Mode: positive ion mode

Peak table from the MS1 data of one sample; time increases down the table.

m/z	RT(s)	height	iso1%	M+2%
706.710	1062	5.4e1	-	-
291.258	1062	4.5e1	-	-
543.452	1063	1.3e2	-	-
507.461	1063	1.3e2	-	-
499.405	1063	1.2e2	-	-
541.453	1063	1.0e2	-	-
481.448	1063	1.0e2	-	-
585.495	1063	9.6e1	-	-
597.497	1063	8.7e1	-	-
707.513	1063	7.1e1	-	-
500.413	1063	6.7e1	-	-
448.382	1063	6.5e1	-	-
742.612	1063	5.5e1	-	-
498.508	1063	5.1e1	-	-
591.397	1063	3.9e1	-	-
588.545	1063	1.3e2	-	-
610.623	1063	1.2e2	-	-
602.563	1063	1.2e2	-	-
630.595	1063	1.1e2	-	-
439.394	1063	1.0e2	-	-
408.356	1063	8.9e1	-	-
581.480	1063	8.3e1	-	-
652.682	1063	7.6e1	-	-
568.481	1063	7.1e1	-	-
511.402	1063	6.5e1	-	-
714.581	1063	6.0e1	-	-
583.606	1063	4.3e1	-	-
612.539	1064	1.2e2	-	-
461.382	1064	1.2e2	-	-
642.564	1064	1.1e2	-	-
568.581	1064	1.1e2	-	-
431.331	1064	8.4e1	-	-
539.442	1064	7.2e1	-	-
526.539	1064	7.1e1	-	-
649.497	1064	6.7e1	-	-
511.506	1064	6.5e1	-	-
661.507	1064	5.5e1	-	-
195.124	1064	5.3e1	-	-
767.520	1064	3.8e1	-	-
534.494	1064	1.3e2	-	-
